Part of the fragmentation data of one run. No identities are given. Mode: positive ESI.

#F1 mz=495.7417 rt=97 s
86.0978 4
104.1083 23
124.9999 7
166.0629 2
184.0738 100
258.1104 3
313.2731 8
419.2587 3
478.3298 43

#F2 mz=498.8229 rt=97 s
60.0839 2
86.0980 8
87.1006 2
104.1077 29
105.1111 11
106.1123 3
125.0000 11
127.0040 3
166.0612 2
184.0732 100
185.0763 47
186.0773 37
313.2748 4
314.2755 3
315.2805 6
421.2644 3
478.3291 3
480.3340 52
481.3435 3
496.7510 3

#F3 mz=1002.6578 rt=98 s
104.1068 1
184.0726 1
459.2470 1
496.3392 9
497.3375 1
506.3542 1
507.3636 1
510.3601 1
518.3226 5
754.9933 1
910.5646 1
991.6685 28
992.6732 3
1002.6594 100

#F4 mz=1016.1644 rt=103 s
104.1079 1
184.0717 1
459.2488 1
478.3277 1
496.3389 4
497.3377 1
510.3492 1
518.3191 2
519.3254 1
520.3344 1
522.3550 1
991.6712 3
992.6776 3
1012.8879 1
1013.6512 4
1014.6518 3
1016.1667 100

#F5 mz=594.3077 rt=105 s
86.0968 2
104.1078 6
125.0002 2
184.0738 100
419.1909 4
431.1853 4
475.2154 3
478.2614 6
496.3394 3
534.2905 9
535.2818 3
594.3012 37

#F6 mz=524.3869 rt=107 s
86.0969 5
104.1079 29
105.1106 11
124.9994 5
184.0732 100
185.0762 44
186.0783 30
340.2965 3
341.2922 5
506.3505 73
522.6802 6

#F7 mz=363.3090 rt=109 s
59.0603 8
89.0626 21
107.0743 7
133.0850 25
149.0237 15
151.0968 2
151.1103 8
161.1096 7
163.1655 2
169.0268 9
177.1169 7
195.1232 92
213.0215 3
242.9814 3
251.0466 11
259.0431 3
286.2219 6
292.1964 15
303.2205 100
321.2261 51
321.2785 6
327.2158 25
328.2589 3
328.2960 6

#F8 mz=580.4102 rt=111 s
104.1073 3
184.0731 11
504.3443 6
522.3559 100
580.4075 10

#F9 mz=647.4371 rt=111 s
184.0736 13
185.0787 2
343.1938 100
361.2050 5
588.3328 3

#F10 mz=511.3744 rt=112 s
86.0975 3
104.1075 6
124.9993 4
184.0736 100
185.0768 28
328.2943 2
493.3491 19

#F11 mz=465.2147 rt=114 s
119.0854 8
131.0897 4
143.0843 3
145.1036 3
147.0374 3
149.0482 5
165.0450 4
167.0630 7
197.0718 12
205.1031 3
220.1246 34
221.1349 2
222.1393 3
223.1490 11
225.0682 9
235.1482 100
236.1485 2
237.1635 30
249.1572 4
259.0115 5
281.1078 17
299.1187 5
313.1430 7
319.1948 2
330.0948 3
331.1456 67
345.1908 3
465.2209 27

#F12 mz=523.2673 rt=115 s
59.0628 3
86.0970 4
104.1072 22
105.1102 5
124.9998 6
184.0733 100
185.0763 27
340.2934 5
505.3483 54
521.6815 5
523.2651 7

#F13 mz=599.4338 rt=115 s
219.1737 2
319.1952 100
337.2047 21
526.2939 3
599.4343 66

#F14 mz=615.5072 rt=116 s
89.0602 16
133.0858 32
134.0886 8
177.1118 18
178.1152 6
221.1391 6
222.1421 3
327.2024 3
328.2044 3
371.2270 3
372.2310 4
415.2542 72
416.2578 100
598.4616 19
613.5197 4

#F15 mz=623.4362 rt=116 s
86.0966 3
124.9988 4
184.0732 100
185.0767 20
343.1961 93
361.2042 4
459.1800 3
497.3307 5
510.3525 4
522.3533 21
561.2980 4
563.1857 5
605.3980 3
605.4224 3

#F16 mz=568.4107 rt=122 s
104.1080 3
184.0735 10
492.3458 5
510.3557 100
568.4086 11

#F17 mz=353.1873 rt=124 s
55.0557 2
57.0746 1
67.0566 1
69.0768 1
79.0555 2
81.0719 1
83.0512 6
83.0630 1
95.0828 1
107.0899 1
123.1181 1
141.1291 1
147.0816 1
147.1163 3
149.1315 2
150.1423 1
151.1464 1
159.0192 2
161.1340 1
188.1446 1
215.0815 1
224.1686 1
318.2905 2
319.2957 2
323.1521 2
336.2982 33
336.3414 3
353.1863 100

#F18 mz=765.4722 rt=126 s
59.0684 1
119.0874 2
184.0735 12
185.0762 2
217.1642 1
277.1011 2
277.2309 2
434.1537 2
455.1214 2
473.1543 2
505.3908 10
511.1961 4
521.3488 4
530.3622 2
531.2759 2
532.3514 4
580.5284 4
580.5515 1
590.1859 2
602.2369 2
705.3398 15
705.4028 3
705.4440 6
747.4193 3
747.4526 3
747.4836 4
748.4871 6
765.4769 100

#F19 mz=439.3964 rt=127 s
89.0603 17
90.0642 4
133.0858 27
134.0895 11
151.0988 3
177.1119 6
178.1174 3
195.1217 4
196.1281 2
239.1486 100
240.1525 77
319.1946 4
337.2116 2
421.3546 3
422.2768 2
422.3575 74

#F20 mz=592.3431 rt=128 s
59.0638 4
102.1289 3
103.0855 1
103.1298 1
104.0694 1
104.1089 1
119.0846 3
133.0635 1
184.0734 2
295.2191 1
433.2601 1
439.0105 1
479.0432 4
479.0685 1
489.2278 1
495.0712 19
495.0911 8
513.0862 4
531.2609 1
531.2781 7
533.2731 3
536.0966 8
551.1564 2
557.4534 1
575.2896 2
575.3855 2
575.4755 2
592.3373 100

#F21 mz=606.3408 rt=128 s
104.1086 9
118.0887 3
118.1207 2
146.9791 3
184.0717 28
327.0824 4
341.3096 8
363.2900 2
383.3288 5
487.2778 27
508.3329 4
546.3513 100
548.3629 3
564.3382 3

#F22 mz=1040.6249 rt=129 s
492.3465 2
508.3763 13
509.3786 18
510.3566 100
532.2786 2
533.2847 2
534.2830 2
1040.6311 24

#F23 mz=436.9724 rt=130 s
57.0697 3
127.0370 25
256.9620 100
274.9697 22
295.1922 45
321.0320 8
334.9979 8
377.0514 34
377.2021 26
377.2172 26
395.2183 17
401.2905 70
401.3133 44

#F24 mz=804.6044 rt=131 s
89.0597 1
133.0858 2
175.0932 1
177.1111 2
184.0732 2
221.1388 1
265.1684 1
309.1913 1
489.2152 1
531.2743 1
543.3445 2
543.8513 1
546.3569 1
547.3564 3
548.3650 1
591.3589 11
744.4315 1
768.5383 1
786.4523 1
786.5237 7
787.5917 1
804.6021 100

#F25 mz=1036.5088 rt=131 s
119.0860 4
307.1189 3
397.2015 6
411.1815 3
531.2753 100
548.3011 46
1036.5101 26

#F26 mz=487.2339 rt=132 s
146.9803 7
151.0510 12
217.0977 15
235.1080 29
275.1634 4
281.0685 18
292.2995 3
341.3102 6
363.2820 2
427.2121 12
427.2807 3
444.2589 3
485.7036 2
487.2353 100

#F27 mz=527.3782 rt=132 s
86.0972 1
124.9984 1
127.0014 1
133.0860 1
184.0729 30
185.0766 17
186.0775 20
187.0801 5
223.0538 2
224.0513 1
280.1158 1
327.1987 1
328.2141 1
336.1882 1
342.3011 1
398.0710 1
453.1216 1
454.1248 3
471.1085 6
471.1328 1
471.3036 1
509.1764 1
509.3683 5
510.1880 24
510.4000 3
524.3740 1
525.7170 1
527.3799 100

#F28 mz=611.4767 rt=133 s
184.0725 35
295.1944 82
313.2063 36
331.2165 6
341.3158 3
348.1882 2
355.2169 9
373.2281 5
524.3698 100
551.4343 93
553.2561 2
566.3635 4
569.4528 12
576.4372 2
594.4786 5
611.4795 4

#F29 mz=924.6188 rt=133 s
195.1228 34
377.3277 58
394.3519 100
531.2751 8
546.3572 9
548.3286 4
865.4500 2

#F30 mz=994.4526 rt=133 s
292.3032 2
377.0924 26
433.1541 68
464.3195 7
489.2139 100
506.2407 31
524.3694 2
546.3600 4
865.2989 19
865.9899 4
921.3874 7
977.4315 10
994.4516 68

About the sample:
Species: Rattus norvegicus
Genotype: high capacity runner
Feeding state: Fed
Time: 52 weeks of diet
Material: plasma
Method: reversed phase LC-QTOF
Treatment: ad libitum feeding
Project: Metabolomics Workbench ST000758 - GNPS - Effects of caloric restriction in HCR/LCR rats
